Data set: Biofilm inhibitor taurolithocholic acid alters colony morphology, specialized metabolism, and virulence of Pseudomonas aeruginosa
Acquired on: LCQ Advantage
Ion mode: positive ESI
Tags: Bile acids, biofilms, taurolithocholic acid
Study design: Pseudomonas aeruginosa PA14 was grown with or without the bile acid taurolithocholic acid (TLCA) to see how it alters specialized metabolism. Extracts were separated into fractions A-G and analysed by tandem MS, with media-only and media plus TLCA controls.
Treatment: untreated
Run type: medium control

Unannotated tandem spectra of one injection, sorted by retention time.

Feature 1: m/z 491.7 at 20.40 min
266.6  0.143
284.4  0.122
352.1  0.190
361.5  0.148
378.7  1.000
379.7  0.297
396.7  0.109
409.6  0.277
410.6  0.180
417.2  0.137

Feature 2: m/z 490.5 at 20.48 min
266.5  0.467
284.3  0.109
352.3  0.123
378.7  1.000
410.0  0.527
410.7  0.083
414.9  0.138
481.9  0.126
483.2  0.096
490.8  0.127

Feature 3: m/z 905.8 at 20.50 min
298.4  0.152
325.0  0.069
340.7  0.092
354.7  0.410
358.3  0.489
372.5  0.098
428.8  1.000
460.4  0.147
502.7  0.064
906.1  0.084

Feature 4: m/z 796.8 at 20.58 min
569.0  0.200
685.2  0.028
693.0  0.185
696.8  0.076
699.1  0.214
762.4  0.299
778.6  0.205
796.8  1.000

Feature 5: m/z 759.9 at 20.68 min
266.9  0.141
298.4  0.858
299.5  0.464
312.5  0.194
358.2  0.211
359.4  0.189
428.8  0.424
429.8  0.557
502.7  0.463
503.7  1.000

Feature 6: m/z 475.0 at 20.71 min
316.7  0.154
334.6  0.677
348.6  0.273
351.9  0.378
352.5  0.292
362.8  0.460
366.3  0.549
380.1  1.000
394.2  0.535
474.9  0.623

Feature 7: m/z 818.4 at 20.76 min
525.1  0.210
540.8  0.249
622.5  0.126
631.9  0.460
754.8  0.152
771.8  0.142
795.2  0.182
800.7  0.158
807.8  0.131
818.2  1.000

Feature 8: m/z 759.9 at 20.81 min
280.7  0.258
281.9  0.210
298.5  1.000
299.5  0.491
312.5  0.246
358.4  0.210
428.7  0.506
429.7  0.594
502.7  0.747
503.7  0.995

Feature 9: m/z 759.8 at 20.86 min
281.9  0.189
297.9  0.203
298.6  0.766
299.4  0.240
358.4  0.245
359.3  0.190
428.7  0.257
429.7  0.515
502.7  0.550
503.7  1.000

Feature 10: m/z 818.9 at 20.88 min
413.2  0.581
547.2  0.403
674.1  0.543
702.3  1.000
770.8  0.681
772.4  0.514
773.4  0.485
789.9  0.408
799.0  0.611
817.1  0.682

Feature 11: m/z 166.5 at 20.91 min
106.8  0.310
118.7  0.167
119.9  1.000
132.5  0.608
133.6  0.531
134.7  0.509
147.5  0.232
148.9  0.501
151.4  0.356
152.6  0.264

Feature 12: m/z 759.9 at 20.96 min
280.9  0.295
297.9  0.423
298.7  0.783
299.6  0.371
312.4  0.226
358.4  0.167
428.7  0.312
429.7  0.451
502.6  0.373
503.7  1.000

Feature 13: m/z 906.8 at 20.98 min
298.5  0.101
354.8  0.257
356.5  0.070
357.3  0.084
358.4  0.366
372.5  0.078
428.1  0.055
428.7  1.000
429.8  0.226
502.7  0.054

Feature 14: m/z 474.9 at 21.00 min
334.5  0.944
348.6  0.300
351.9  0.689
352.5  0.546
362.7  0.603
366.1  0.574
379.5  0.356
380.4  0.967
394.3  1.000
474.8  0.716

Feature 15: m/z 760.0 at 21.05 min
280.9  0.217
298.5  1.000
299.5  0.424
358.5  0.284
359.5  0.173
428.8  0.297
429.7  0.289
502.7  0.418
503.7  0.618
504.7  0.199

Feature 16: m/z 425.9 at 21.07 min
237.6  0.470
304.6  0.759
334.4  0.348
366.3  0.273
368.9  0.663
381.8  0.141
411.3  0.454
418.2  0.202
424.2  1.000
426.1  0.607

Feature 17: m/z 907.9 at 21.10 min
298.5  0.130
324.9  0.100
354.8  0.364
355.8  0.298
358.3  0.408
359.6  0.137
372.4  0.133
428.7  1.000
429.8  0.879
430.7  0.177

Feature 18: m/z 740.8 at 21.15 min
368.2  0.901
410.8  1.000
548.7  0.467
589.5  0.467
595.9  0.916
638.1  0.764
656.3  0.357
658.4  0.408
660.7  0.315
740.8  0.861

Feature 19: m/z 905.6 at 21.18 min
298.3  0.140
325.2  0.133
354.5  0.217
358.3  0.982
428.7  1.000
460.4  0.157
533.2  0.139
600.9  0.181
710.2  0.137
887.1  0.170

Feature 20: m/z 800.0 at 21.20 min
380.1  1.000
523.0  0.331
572.1  0.407
652.9  0.892
660.5  0.761
668.8  0.279
695.8  0.331
701.1  0.504
733.6  0.794
800.1  0.889

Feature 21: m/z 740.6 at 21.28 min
334.2  0.608
521.5  1.000
543.9  0.409
636.7  0.407
641.1  0.558
645.3  0.544
658.5  0.630
698.2  0.335
705.9  0.676
708.3  0.461

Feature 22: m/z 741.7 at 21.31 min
479.6  0.343
539.6  0.431
628.8  0.598
629.8  0.432
644.4  0.549
659.9  0.493
660.7  0.624
705.5  0.542
708.9  0.686
731.7  1.000

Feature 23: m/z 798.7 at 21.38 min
406.7  0.206
412.9  0.255
574.1  0.553
581.3  1.000
590.3  0.543
667.1  0.487
680.1  0.171
682.9  0.659
755.2  0.319
762.9  0.348

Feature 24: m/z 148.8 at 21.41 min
72.9  0.020
115.8  0.054
116.5  1.000
129.6  0.056
130.8  0.029
133.2  0.054
134.5  0.132
148.8  0.196

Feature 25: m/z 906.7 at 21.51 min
324.9  0.068
354.8  0.318
358.4  0.300
372.5  0.094
386.3  0.065
428.7  1.000
429.7  0.061
460.4  0.059
502.4  0.058
905.2  0.066

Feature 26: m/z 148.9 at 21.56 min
101.7  0.048
115.6  0.085
116.6  1.000
129.9  0.038
134.4  0.117
148.9  0.209

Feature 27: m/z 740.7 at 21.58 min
300.4  0.336
370.4  0.652
513.9  1.000
544.6  0.895
592.4  0.703
638.9  0.721
645.6  0.607
655.1  0.370
660.4  0.380
740.4  0.255

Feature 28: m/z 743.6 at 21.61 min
429.1  1.000
461.5  0.396
550.0  0.279
603.2  0.383
685.1  0.637
708.5  0.414
710.8  0.646
712.2  0.431
727.4  0.472
737.8  0.298

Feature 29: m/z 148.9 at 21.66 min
84.6  0.022
113.7  0.048
116.5  1.000
120.7  0.022
130.9  0.050
134.3  0.128
147.3  0.107
148.7  0.354

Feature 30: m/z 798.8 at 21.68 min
371.2  0.562
425.6  0.504
640.7  0.402
671.6  0.555
713.5  0.281
752.0  0.691
752.6  0.531
766.3  0.509
775.2  0.670
799.2  1.000

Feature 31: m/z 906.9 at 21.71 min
298.5  0.121
325.0  0.114
340.9  0.086
354.7  0.320
358.4  0.376
372.2  0.067
428.7  1.000
429.7  0.176
502.6  0.080
888.4  0.054

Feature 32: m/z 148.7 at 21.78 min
72.6  0.034
116.5  1.000
130.0  0.098
131.1  0.021
134.4  0.416
148.8  0.531

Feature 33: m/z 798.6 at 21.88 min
442.6  0.451
603.4  0.193
628.8  0.503
706.8  0.109
730.4  0.057
742.1  0.336
761.8  0.126
769.6  0.283
783.7  0.356
798.2  1.000

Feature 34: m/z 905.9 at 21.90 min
266.8  0.106
284.4  0.112
298.3  0.090
325.1  0.187
354.7  0.275
358.3  0.339
372.5  0.180
386.4  0.115
428.7  1.000
876.2  0.094

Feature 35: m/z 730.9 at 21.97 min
330.0  0.480
521.8  0.245
535.2  0.439
611.4  0.380
637.7  0.310
640.5  0.279
657.2  0.260
691.9  1.000
696.9  0.444
710.5  0.331

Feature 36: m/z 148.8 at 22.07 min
72.6  0.028
102.5  0.056
115.4  0.028
116.5  1.000
129.8  0.042
133.7  0.070
134.4  0.196
148.9  0.309

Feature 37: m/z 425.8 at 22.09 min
305.0  0.418
308.2  0.183
345.1  0.684
381.8  0.997
385.1  0.062
390.9  0.094
396.7  0.891
407.7  0.297
424.1  0.331
426.0  1.000

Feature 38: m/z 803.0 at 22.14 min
518.7  0.774
560.2  0.283
740.2  0.741
761.2  0.340
791.7  0.120
801.4  0.176
803.1  1.000

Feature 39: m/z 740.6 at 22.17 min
366.8  0.261
544.0  0.700
603.1  0.263
651.6  0.305
659.6  0.568
680.0  0.322
691.3  0.583
703.5  0.338
708.5  0.380
741.0  1.000

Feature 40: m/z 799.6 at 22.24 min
267.8  0.268
440.8  0.194
478.5  0.113
529.8  0.327
583.0  0.150
725.9  0.239
774.7  0.533
781.0  0.129
784.4  0.316
799.2  1.000

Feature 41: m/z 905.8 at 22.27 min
280.4  0.099
284.7  0.109
298.5  0.146
354.8  0.402
358.0  0.292
358.7  0.252
372.5  0.163
428.7  1.000
747.1  0.105
864.7  0.094

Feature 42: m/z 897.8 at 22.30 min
313.2  0.685
566.6  0.560
621.7  0.192
725.9  0.500
800.9  0.296
853.0  0.154
861.5  1.000
879.1  0.263
880.1  0.265
882.5  0.160

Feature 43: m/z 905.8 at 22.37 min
298.2  0.126
312.6  0.112
325.0  0.228
342.5  0.089
354.8  0.501
356.4  0.089
358.4  0.475
372.4  0.169
428.7  1.000
859.3  0.155

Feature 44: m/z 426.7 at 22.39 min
171.5  0.311
257.7  0.227
260.7  0.189
306.6  1.000
320.7  0.452
335.8  0.197
377.0  0.757
398.5  0.442
404.0  0.922
412.1  0.627

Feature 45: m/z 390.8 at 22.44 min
112.6  0.046
148.9  1.000
166.6  0.603
180.5  0.065
259.3  0.036
260.4  0.153
277.9  0.059
278.6  0.695

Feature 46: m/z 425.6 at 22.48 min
327.2  1.000
334.4  0.335
364.7  0.239
395.3  0.076
397.6  0.231
412.8  0.208
414.3  0.342

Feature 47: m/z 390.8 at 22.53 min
112.5  0.024
148.8  1.000
162.8  0.029
166.6  0.431
180.6  0.040
260.4  0.195
278.6  0.768

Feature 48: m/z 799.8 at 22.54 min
298.6  0.337
628.0  0.288
659.2  0.285
668.0  0.295
763.3  0.310
763.9  0.289
772.2  0.420
773.3  0.232
797.8  0.244
800.0  1.000

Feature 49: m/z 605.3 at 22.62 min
369.5  0.086
410.1  0.079
425.5  0.211
436.9  0.048
492.9  0.417
493.5  0.134
549.1  1.000
549.7  0.079
594.9  0.194
605.0  0.200

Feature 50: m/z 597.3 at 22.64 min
249.8  0.174
278.5  0.152
305.4  0.424
354.4  0.184
361.5  0.364
417.7  0.485
485.1  0.454
498.1  0.240
541.0  1.000
578.9  0.661

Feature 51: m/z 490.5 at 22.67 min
182.8  0.108
266.6  0.505
280.2  0.113
298.5  0.122
318.9  0.120
377.6  0.148
378.7  1.000
409.7  0.425
426.8  0.124
437.9  0.121

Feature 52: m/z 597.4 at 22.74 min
298.5  0.238
305.6  0.224
354.6  0.249
361.6  0.523
417.6  0.469
466.7  0.180
485.0  0.366
498.2  0.173
541.2  1.000
578.9  0.289

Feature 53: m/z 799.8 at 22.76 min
427.0  0.682
549.6  0.352
627.3  0.219
700.8  0.472
714.8  0.273
766.8  0.615
771.1  1.000

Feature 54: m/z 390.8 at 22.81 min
112.5  0.028
148.9  1.000
166.6  0.497
180.6  0.036
259.8  0.044
260.5  0.167
277.9  0.022
278.6  0.754

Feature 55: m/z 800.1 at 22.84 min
441.5  0.834
562.9  0.962
688.7  0.360
767.4  0.852
789.8  1.000
800.5  0.782

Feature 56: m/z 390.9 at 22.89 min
112.5  0.064
148.9  1.000
166.6  0.571
180.7  0.056
260.3  0.231
278.6  0.771

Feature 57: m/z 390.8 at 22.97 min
112.5  0.042
148.8  1.000
162.8  0.053
166.7  0.456
180.6  0.050
260.3  0.167
277.7  0.033
278.6  0.625

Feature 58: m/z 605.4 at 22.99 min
313.5  0.029
369.6  0.071
409.8  0.029
425.7  0.284
437.1  0.035
493.1  0.522
549.2  1.000
594.8  0.162
595.8  0.047
605.1  0.126

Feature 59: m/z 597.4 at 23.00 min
249.7  0.201
305.8  0.276
354.6  0.226
361.6  0.582
417.8  0.704
466.7  0.161
485.2  0.378
498.4  0.138
541.3  1.000
578.9  0.293

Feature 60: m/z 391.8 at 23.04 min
112.5  0.033
148.9  0.963
162.9  0.024
166.6  0.471
180.7  0.043
259.2  0.050
260.4  0.279
277.5  0.021
278.6  1.000

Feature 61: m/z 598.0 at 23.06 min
298.5  0.109
305.4  0.185
354.6  0.178
361.7  0.349
410.9  0.117
417.7  0.475
418.5  0.106
485.2  0.270
541.3  1.000
578.9  0.135

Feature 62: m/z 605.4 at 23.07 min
369.6  0.115
409.8  0.069
425.4  0.207
426.2  0.073
493.0  0.866
549.1  1.000
549.7  0.222
594.9  0.309
595.9  0.063
605.1  0.226

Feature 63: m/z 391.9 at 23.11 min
112.6  0.050
148.9  0.921
162.9  0.035
166.0  0.022
166.7  0.504
180.7  0.043
259.9  0.130
260.5  0.234
278.6  1.000

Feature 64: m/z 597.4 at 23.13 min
305.6  0.523
354.3  0.282
361.6  0.343
417.5  0.906
418.2  0.388
466.7  0.341
485.0  0.638
498.2  0.330
541.3  1.000
578.9  0.593

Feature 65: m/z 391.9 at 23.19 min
112.6  0.049
148.9  0.982
162.9  0.048
166.6  0.431
180.7  0.047
260.3  0.397
278.6  1.000

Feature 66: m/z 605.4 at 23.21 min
306.4  0.033
369.5  0.075
410.0  0.047
418.2  0.055
425.8  0.213
436.9  0.026
493.1  0.448
549.2  1.000
594.9  0.176
605.2  0.174

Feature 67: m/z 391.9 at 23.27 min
112.5  0.054
148.9  0.882
162.9  0.030
166.6  0.450
180.6  0.021
258.1  0.022
259.4  0.065
260.4  0.331
278.6  1.000

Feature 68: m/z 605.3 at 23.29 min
369.7  0.096
410.0  0.032
418.3  0.046
425.6  0.235
482.7  0.032
493.0  0.348
493.6  0.098
549.1  1.000
594.9  0.184
605.0  0.049

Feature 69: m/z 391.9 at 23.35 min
112.5  0.051
148.9  0.980
162.9  0.047
165.9  0.025
166.6  0.521
180.5  0.054
259.3  0.048
260.3  0.455
278.0  0.064
278.7  1.000

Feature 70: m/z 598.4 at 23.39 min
305.6  0.133
355.3  0.131
361.4  0.141
362.1  0.194
362.8  0.109
418.2  0.430
485.6  0.249
541.5  1.000
542.2  0.442
598.3  0.113

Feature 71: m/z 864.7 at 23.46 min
334.6  0.282
352.4  0.183
366.0  0.198
394.6  0.102
474.9  1.000
490.6  0.237
491.5  0.173
492.3  0.181
505.2  0.327
506.3  0.791

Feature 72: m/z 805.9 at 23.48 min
358.7  0.051
412.9  0.848
413.9  1.000
414.9  0.748
549.9  0.064
565.5  0.073
625.8  0.061
633.9  0.161
758.9  0.058
805.6  0.191

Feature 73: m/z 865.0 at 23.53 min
334.4  0.209
474.9  1.000
489.7  0.074
490.9  0.116
492.0  0.313
504.3  0.090
505.3  0.113
506.1  0.797
506.7  0.164
865.1  0.687

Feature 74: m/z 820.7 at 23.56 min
429.0  0.200
429.9  0.309
476.6  0.220
491.9  0.158
533.3  0.787
618.8  0.179
626.0  0.672
685.0  0.202
691.8  0.592
821.0  1.000

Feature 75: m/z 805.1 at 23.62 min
413.0  1.000
414.0  0.777
524.3  0.053
609.1  0.024
624.7  0.123
640.7  0.067
647.0  0.037
741.0  0.073
803.5  0.103

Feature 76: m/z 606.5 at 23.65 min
369.9  0.029
426.1  0.131
493.4  0.292
494.1  0.052
549.5  1.000
550.2  0.278
595.1  0.067
596.3  0.032

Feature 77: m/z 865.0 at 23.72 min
316.8  0.085
334.5  0.167
352.1  0.172
474.9  1.000
490.9  0.114
492.1  0.406
505.0  0.175
506.0  0.579
506.7  0.315
865.1  0.632

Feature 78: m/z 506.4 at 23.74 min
219.0  0.322
320.2  0.364
326.1  0.537
345.4  0.320
364.8  0.508
376.0  0.765
390.7  0.755
420.3  0.767
432.4  1.000
442.4  0.738

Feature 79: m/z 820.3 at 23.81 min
583.9  0.208
607.7  0.611
624.8  0.221
630.7  0.368
708.3  0.198
726.7  0.809
784.4  0.339
790.0  0.319
797.5  1.000
820.4  0.494

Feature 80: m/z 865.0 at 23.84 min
334.4  0.140
351.8  0.075
365.7  0.053
474.8  0.892
490.5  0.095
491.7  0.238
492.5  0.111
504.9  0.081
506.2  1.000
865.0  0.588

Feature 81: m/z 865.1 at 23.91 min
334.6  0.155
351.8  0.066
366.2  0.097
474.9  1.000
491.1  0.156
492.2  0.457
504.6  0.153
506.0  0.764
506.7  0.434
865.0  0.655

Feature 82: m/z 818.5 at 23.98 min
280.8  0.334
358.4  0.141
428.9  0.214
489.4  0.396
566.3  1.000
622.7  0.764
722.6  0.135
800.5  0.152

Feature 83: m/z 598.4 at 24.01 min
298.5  0.087
305.9  0.130
354.7  0.108
361.9  0.247
362.6  0.069
410.8  0.071
417.3  0.054
418.1  0.311
485.5  0.152
541.6  1.000

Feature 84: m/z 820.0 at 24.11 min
368.7  0.619
413.0  0.124
484.0  0.263
492.8  0.668
626.8  0.080
802.3  0.417
820.2  1.000

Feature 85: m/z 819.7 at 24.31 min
482.6  0.140
504.4  0.115
555.2  0.735
639.0  0.512
707.2  0.146
708.3  0.417
714.3  0.295
728.7  0.302
785.4  0.111
819.9  1.000

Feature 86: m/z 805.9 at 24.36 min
412.9  0.161
413.8  1.000
415.0  0.186
416.0  0.108
476.2  0.114
621.8  0.112
626.2  0.483
647.3  0.161
720.3  0.184
760.0  0.356

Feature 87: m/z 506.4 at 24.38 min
312.9  0.340
349.4  0.377
362.1  0.413
376.5  0.274
382.8  0.352
411.1  0.282
412.7  0.287
425.6  0.350
441.4  0.320
447.9  1.000

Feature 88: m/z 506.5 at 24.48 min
256.9  0.423
310.3  0.782
353.2  1.000
411.3  0.283
446.6  0.622
449.7  0.543
462.9  0.596
473.4  0.291
493.7  0.736
503.9  0.896

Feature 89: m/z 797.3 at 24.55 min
366.2  0.234
407.1  1.000
542.8  0.878
570.8  0.530
630.3  0.443
684.8  0.309
717.2  0.543
761.1  0.696
770.5  0.261
780.1  0.410

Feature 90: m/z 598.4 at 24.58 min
249.9  0.061
305.5  0.085
355.0  0.065
361.9  0.252
418.0  0.293
418.7  0.086
484.8  0.095
485.6  0.134
541.7  1.000
579.9  0.065

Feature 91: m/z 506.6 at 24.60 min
326.4  0.268
327.0  0.452
332.4  1.000
348.9  0.286
361.8  0.294
376.4  0.898
417.9  0.406
491.6  0.579
492.5  0.431
506.7  0.940

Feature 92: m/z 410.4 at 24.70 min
306.5  0.108
313.6  0.443
354.1  0.116
361.7  0.155
362.5  0.204
368.8  0.108
369.6  1.000
370.3  0.109
382.9  0.072
384.7  0.107

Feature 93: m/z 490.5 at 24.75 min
248.6  0.075
266.6  0.351
312.0  0.060
378.6  1.000
396.2  0.052
408.9  0.137
409.5  0.123
410.2  0.216
426.6  0.054
441.0  0.046

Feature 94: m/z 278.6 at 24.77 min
148.8  0.774
166.7  1.000
202.5  0.127
218.8  0.123
278.8  0.195

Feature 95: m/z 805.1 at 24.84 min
301.0  0.080
301.9  0.048
413.0  0.907
414.0  1.000
415.4  0.029
608.7  0.033
609.3  0.039
769.0  0.055
774.9  0.086
790.7  0.040

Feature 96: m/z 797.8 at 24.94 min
323.5  0.360
412.9  0.305
600.9  0.406
608.1  0.285
615.1  0.792
617.0  0.828
648.9  0.657
685.4  0.585
738.8  0.235
755.2  1.000

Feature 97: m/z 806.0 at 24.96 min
280.1  0.268
412.9  0.532
413.9  0.679
415.1  0.459
433.2  0.360
625.8  0.263
639.6  0.715
760.0  0.515
764.8  0.471
805.9  1.000

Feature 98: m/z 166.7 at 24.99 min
73.9  0.054
106.6  0.068
119.9  0.273
133.8  0.040
134.5  0.110
148.8  1.000
152.4  0.180

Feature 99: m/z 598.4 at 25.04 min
298.5  0.066
305.9  0.088
355.2  0.067
361.7  0.190
362.6  0.089
418.0  0.226
485.2  0.280
486.1  0.124
541.7  1.000
579.9  0.083

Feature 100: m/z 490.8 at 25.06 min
266.7  0.816
294.8  0.117
298.2  0.175
377.9  0.091
378.7  1.000
399.3  0.102
408.7  0.166
409.6  0.286
410.4  0.250
490.9  0.090
